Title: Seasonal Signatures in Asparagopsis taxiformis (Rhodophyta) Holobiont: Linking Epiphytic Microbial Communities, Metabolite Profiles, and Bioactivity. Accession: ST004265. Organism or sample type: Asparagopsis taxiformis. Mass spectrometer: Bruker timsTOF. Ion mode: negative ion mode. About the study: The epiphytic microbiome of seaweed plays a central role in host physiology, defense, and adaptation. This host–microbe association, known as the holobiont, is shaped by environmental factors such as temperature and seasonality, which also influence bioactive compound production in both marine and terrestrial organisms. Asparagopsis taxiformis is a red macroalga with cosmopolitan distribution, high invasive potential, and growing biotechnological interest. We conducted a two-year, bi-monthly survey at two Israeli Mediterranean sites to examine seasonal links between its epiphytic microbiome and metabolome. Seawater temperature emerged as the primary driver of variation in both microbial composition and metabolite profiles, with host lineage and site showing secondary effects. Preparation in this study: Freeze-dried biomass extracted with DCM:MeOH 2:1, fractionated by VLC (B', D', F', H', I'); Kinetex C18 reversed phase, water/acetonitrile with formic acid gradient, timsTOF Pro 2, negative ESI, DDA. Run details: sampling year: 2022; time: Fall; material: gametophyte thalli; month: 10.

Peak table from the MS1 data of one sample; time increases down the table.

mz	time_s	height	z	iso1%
222.925	26	7.4e4	-	-
224.923	26	7.4e4	-	-
286.839	26	1.4e4	-	-
274.823	28	2.2e5	-	-
276.821	28	2.2e5	-	-
177.870	28	1.7e5	-	-
160.843	28	1.3e5	-	-
272.825	28	7.9e4	-	-
162.841	28	6.1e4	-	-
158.845	28	6.0e4	-	-
281.776	28	3.0e4	-	-
199.993	28	2.8e4	-	-
281.918	28	2.8e4	-	-
201.991	28	2.7e4	-	-
118.999	28	1.5e4	-	-
244.910	28	1.4e4	-	-
246.908	28	1.3e4	-	-
270.911	28	1.2e4	-	-
137.009	28	1.0e4	-	-
219.015	28	9.5e3	-	-
100.988	28	8.8e3	-	-
116.983	28	6.4e3	-	-
262.839	30	1.0e6	-	-
260.841	30	5.3e5	-	-
264.837	30	5.1e5	1	3
182.825	30	1.0e5	-	-
220.910	30	9.1e4	-	-
222.908	30	9.1e4	-	-
342.765	30	8.4e4	-	-
344.763	30	8.3e4	-	-
296.760	30	6.0e4	-	-
390.751	30	5.7e4	-	-
180.827	30	5.5e4	-	-
298.758	30	5.3e4	-	-
184.823	30	5.1e4	-	-
284.823	30	5.0e4	-	-
206.913	30	4.5e4	-	-
228.814	30	4.3e4	-	-
230.811	30	4.2e4	-	-
204.915	30	4.1e4	-	-
294.762	30	3.6e4	-	-
247.979	30	3.3e4	-	-
392.749	30	3.1e4	-	-
346.760	30	3.1e4	-	-
388.753	30	3.0e4	-	-
340.767	30	2.9e4	-	-
364.749	30	2.6e4	-	-
282.826	30	2.4e4	-	-
204.897	30	2.4e4	-	-
202.899	30	2.3e4	-	-
342.829	30	2.3e4	-	-
240.833	30	2.3e4	-	-
286.822	30	2.3e4	-	-
150.923	30	2.1e4	-	-
148.925	30	2.1e4	-	-
270.844	30	2.0e4	-	-
292.765	30	2.0e4	-	-
176.920	30	2.0e4	-	-
240.873	30	2.0e4	-	-
300.756	30	2.0e4	-	-
268.896	30	1.8e4	-	-
178.918	30	1.8e4	-	-
238.876	30	1.7e4	-	-
115.004	30	1.6e4	-	-
194.913	30	1.6e4	-	-
464.731	30	1.5e4	-	-
340.831	30	1.5e4	-	-
192.915	30	1.4e4	-	-
344.827	30	1.3e4	-	-
375.892	30	1.3e4	-	-
268.846	30	1.2e4	-	-
218.890	30	1.2e4	-	-
208.928	30	1.1e4	-	-
238.835	30	1.1e4	-	-
188.920	30	1.1e4	-	-
160.965	30	1.1e4	-	-
272.842	30	1.1e4	-	-
327.906	30	1.0e4	-	-
190.918	30	1.0e4	-	-
370.796	30	8.8e3	-	-
458.755	30	8.7e3	-	-
327.764	30	8.6e3	-	-
184.928	30	8.4e3	-	-
172.884	30	7.9e3	-	-
354.830	30	7.8e3	-	-
216.892	30	7.8e3	-	-
224.906	30	7.8e3	-	-
290.767	30	7.5e3	-	-
276.836	30	7.3e3	-	-
288.836	30	7.3e3	-	-
412.835	30	6.5e3	-	-
103.004	30	6.3e3	-	-
172.843	31	1.5e7	1	1
170.845	31	7.7e6	1	1
216.833	31	5.8e6	1	2
126.905	31	4.2e6	-	-
214.835	31	2.9e6	1	2
380.715	31	9.8e5	-	-
244.828	31	3.3e5	-	-
128.893	31	1.9e5	-	-
220.830	31	1.9e5	-	-
242.830	31	1.7e5	-	-
246.826	31	1.5e5	-	-
434.674	31	1.0e5	-	-
418.781	31	8.5e4	1	8
466.767	31	7.9e4	-	-
436.672	31	7.0e4	-	-
432.676	31	6.8e4	-	-
324.755	31	6.2e4	-	-
326.752	31	6.0e4	-	-
488.666	31	5.5e4	-	-
490.664	31	5.0e4	-	-
486.669	31	4.8e4	-	-
276.800	31	4.6e4	-	-
290.817	31	4.5e4	-	-
130.891	31	4.5e4	-	-
218.849	31	4.4e4	-	-
292.815	31	4.1e4	-	-
464.769	31	3.9e4	-	-
468.765	31	3.9e4	-	-
368.763	31	3.7e4	-	-
366.765	31	3.7e4	-	-
310.825	31	3.4e4	-	-
538.664	31	3.4e4	-	-
416.783	31	3.4e4	-	-
414.684	31	3.3e4	-	-
308.827	31	3.2e4	-	-
344.742	31	3.2e4	-	-
422.777	31	3.0e4	-	-
484.671	31	2.9e4	-	-
506.677	31	2.6e4	-	-
399.787	31	2.4e4	-	-
221.923	31	2.4e4	-	-
322.757	31	2.4e4	-	-
401.785	31	2.3e4	1	20
219.925	31	2.3e4	-	-
348.754	31	2.3e4	-	-
536.665	31	2.3e4	-	-
340.750	31	2.3e4	-	-
540.662	31	2.3e4	-	-
350.753	31	2.2e4	-	-
164.920	31	2.1e4	-	-
416.682	31	2.0e4	-	-
328.751	31	2.0e4	-	-
412.686	31	1.9e4	-	-
166.918	31	1.8e4	-	-
447.773	31	1.7e4	-	-
320.844	31	1.7e4	-	-
332.728	31	1.5e4	-	-
322.842	31	1.5e4	-	-
271.845	31	1.5e4	-	-
112.987	31	1.4e4	-	-
334.726	31	1.3e4	-	-
268.828	31	1.3e4	-	-
266.818	31	1.2e4	-	-
412.735	31	1.2e4	-	-
344.780	31	1.2e4	-	-
302.834	31	1.2e4	-	-
158.976	31	1.2e4	-	-
370.761	31	1.2e4	-	-
346.779	31	1.1e4	-	-
304.804	31	1.1e4	-	-
482.674	31	1.1e4	-	-
270.826	31	1.1e4	-	-
206.930	31	9.7e3	-	-
330.812	31	9.4e3	-	-
332.810	31	9.3e3	-	-
362.751	31	9.2e3	-	-
445.775	31	9.2e3	-	-
250.754	31	9.1e3	-	-
252.752	31	8.9e3	-	-
449.771	31	8.8e3	-	-
400.771	31	8.8e3	-	-
402.769	31	8.6e3	-	-
397.789	31	8.4e3	-	-
368.797	31	8.3e3	-	-
146.949	31	8.1e3	-	-
300.836	31	8.1e3	-	-
352.751	31	8.0e3	-	-
192.896	31	7.8e3	-	-
338.752	31	7.7e3	-	-
306.801	31	7.6e3	-	-
190.898	31	7.4e3	-	-
284.927	31	7.2e3	-	-
608.537	31	7.0e3	-	-
358.842	31	7.0e3	-	-
396.723	31	6.8e3	-	-
328.724	31	6.7e3	-	-
346.927	31	6.5e3	-	-
318.846	31	6.4e3	-	-
250.902	31	6.3e3	-	-
304.832	31	6.2e3	-	-
346.739	33	7.2e4	-	-
348.737	33	6.9e4	1	5
444.626	33	1.6e4	-	-
226.832	33	1.4e4	-	-
228.833	33	1.2e4	-	-
142.917	33	1.2e4	-	-
446.624	33	1.0e4	-	-
442.628	33	1.0e4	-	-
140.919	33	9.4e3	-	-
188.905	33	9.1e3	-	-
490.614	33	8.5e3	-	-
492.612	33	8.4e3	-	-
302.789	33	7.7e3	-	-
236.908	35	2.2e4	-	-
278.717	35	2.2e4	-	-
238.906	35	2.1e4	-	-
280.715	35	2.1e4	-	-
216.801	35	1.7e4	-	-
258.812	35	1.5e4	-	-
218.799	35	9.3e3	-	-
312.823	35	9.1e3	-	-
214.803	35	8.2e3	-	-
282.713	35	7.5e3	-	-
296.688	35	7.5e3	-	-
260.810	35	7.4e3	-	-
217.004	37	3.2e5	1	6
174.993	37	6.4e4	1	5
374.993	37	2.4e4	1	10
132.982	37	1.4e4	-	-
201.026	37	1.3e4	1	20
332.983	37	1.3e4	-	-
173.014	37	1.2e4	-	-
392.661	37	9.2e3	-	-
344.675	37	9.0e3	-	-
390.664	37	7.4e3	-	-
342.677	37	6.2e3	-	-
202.988	39	1.6e4	-	-
220.996	39	6.9e3	-	-
215.849	43	1.7e4	-	-
217.847	43	8.1e3	-	-
213.851	43	7.9e3	-	-
261.838	44	3.3e4	-	-
263.835	47	3.1e4	-	-
309.824	50	9.0e4	1	3
214.894	52	6.6e3	-	-
258.844	54	4.5e4	1	5
256.846	54	2.2e4	1	6
274.821	232	1.3e4	-	-
272.823	236	6.7e3	-	-
276.819	237	7.3e3	-	-
543.627	242	1.1e4	-	-
547.623	242	6.1e3	-	-
545.625	243	1.1e4	-	-
462.669	261	8.4e3	-	-
464.667	263	2.4e4	1	6
228.814	264	1.0e4	-	-
230.811	265	9.8e3	-	-
468.663	267	8.8e3	-	-
320.760	273	2.0e4	-	-
322.758	274	2.0e4	-	-
476.663	274	1.1e4	-	-
324.756	274	7.6e3	-	-
478.661	274	7.4e3	-	-
474.665	274	7.2e3	-	-
318.762	274	6.7e3	-	-
304.932	278	6.9e3	-	-
180.827	279	1.6e4	-	-
304.832	283	9.9e3	-	-
326.726	293	5.8e4	1	4
324.728	293	1.8e4	-	-
591.613	293	1.4e4	1	9
422.891	293	7.1e3	-	-
328.723	294	7.0e4	1	4
342.901	297	1.0e4	-	-
589.615	297	9.4e3	-	-
181.135	304	1.3e5	1	12
182.825	304	2.9e4	-	-
402.834	304	2.8e4	1	10
514.745	304	7.6e3	-	-
516.743	304	7.3e3	-	-
564.598	305	9.8e3	-	-
562.599	305	9.3e3	-	-
184.823	309	1.5e4	-	-
180.842	312	1.1e4	-	-
379.042	312	8.7e3	-	-
335.052	312	7.6e3	-	-
178.844	313	1.2e4	-	-
301.178	315	6.5e3	-	-
228.833	316	3.0e4	-	-
239.078	316	1.9e4	-	-
226.835	316	1.6e4	-	-
372.673	319	5.0e5	1	3
160.843	319	3.6e5	-	-
370.675	319	3.4e5	1	4
158.845	319	1.8e5	-	-
162.841	319	1.7e5	-	-
376.669	319	7.8e4	1	4
230.831	319	1.4e4	-	-
112.986	319	1.1e4	-	-
368.677	320	8.4e4	1	4
636.601	325	1.7e4	-	-
638.599	325	1.6e4	1	14
634.603	325	7.8e3	-	-
476.765	325	7.7e3	-	-
478.763	325	7.3e3	-	-
418.200	326	4.3e4	1	24
448.648	326	7.5e3	-	-
450.645	326	6.4e3	-	-
482.673	328	4.7e4	1	9
480.675	328	3.2e4	-	-
157.124	328	1.1e4	-	-
293.176	329	7.7e4	1	21
236.106	329	2.6e4	1	16
221.155	329	1.5e4	-	-
486.669	329	8.1e3	-	-
268.828	329	7.1e3	-	-
460.671	329	6.4e3	-	-
528.663	331	9.2e3	-	-
478.662	331	7.6e3	-	-
530.660	331	7.5e3	-	-
492.594	333	1.6e5	1	5
490.596	333	8.0e4	1	6
496.590	333	7.6e4	1	6
488.599	333	1.8e4	-	-
277.182	333	1.1e4	-	-
412.668	333	9.4e3	-	-
410.670	333	6.8e3	-	-
671.504	334	1.1e4	-	-
439.679	334	8.1e3	-	-
669.507	334	7.8e3	-	-
426.850	334	7.2e3	-	-
452.663	336	8.1e4	1	8
450.665	336	5.6e4	1	9
456.659	336	1.6e4	-	-
502.682	336	1.1e4	-	-
496.653	336	8.2e3	-	-
522.669	336	7.3e3	-	-
673.502	336	6.4e3	-	-
498.651	338	1.2e4	-	-
500.648	338	9.0e3	-	-
402.747	338	8.2e3	-	-
400.668	340	8.1e4	1	5
398.670	340	5.3e4	1	4
500.603	340	2.0e4	-	-
498.605	340	2.0e4	-	-
418.679	340	1.9e4	-	-
416.681	340	1.6e4	-	-
420.676	340	1.5e4	-	-
396.672	340	1.4e4	-	-
404.664	340	1.3e4	-	-
502.601	340	9.5e3	-	-
486.624	342	1.5e4	-	-
488.622	342	1.1e4	-	-
484.626	342	9.2e3	-	-
496.631	342	8.3e3	-	-
494.634	342	7.4e3	-	-
343.188	343	1.4e5	1	17
540.680	343	5.3e4	1	12
538.682	343	3.6e4	1	11
188.093	343	2.1e4	-	-
301.178	343	2.0e4	-	-
496.689	343	1.7e4	-	-
336.855	343	1.4e4	-	-
494.692	343	1.2e4	-	-
536.683	343	9.6e3	-	-
544.676	343	9.0e3	-	-
402.706	343	8.0e3	-	-
334.857	343	7.3e3	-	-
338.853	343	7.2e3	-	-
530.574	345	2.7e5	1	7
528.576	345	1.4e5	1	7
534.570	345	1.3e5	1	8
526.578	345	2.7e4	-	-
676.632	345	9.0e3	-	-
404.745	345	8.3e3	-	-
406.743	345	7.1e3	-	-
540.581	347	2.1e5	1	5
538.583	347	1.4e5	1	6
638.581	347	9.3e3	-	-
678.630	347	9.0e3	-	-
460.655	347	8.3e3	-	-
458.656	347	7.3e3	-	-
640.580	347	6.4e3	-	-
390.747	349	1.1e4	-	-
388.749	349	1.1e4	-	-
932.338	349	9.9e3	-	-
636.584	349	7.3e3	-	-
126.905	351	1.4e6	-	-
446.656	351	2.0e5	1	4
566.731	351	7.4e4	1	14
444.658	351	7.0e4	1	5
450.652	351	6.8e4	1	5
564.733	351	5.0e4	1	16
546.591	351	5.0e4	1	5
466.662	351	4.3e4	1	7
470.656	351	2.6e4	1	10
464.666	351	2.6e4	1	6
592.580	351	2.3e4	-	-
594.578	351	2.3e4	-	-
562.735	351	1.2e4	-	-
570.728	351	1.2e4	-	-
590.582	351	8.7e3	-	-
596.576	351	8.4e3	-	-
550.587	351	8.0e3	-	-
930.340	351	7.1e3	-	-
934.336	351	6.3e3	-	-
500.684	355	1.4e4	-	-
498.686	355	1.1e4	-	-
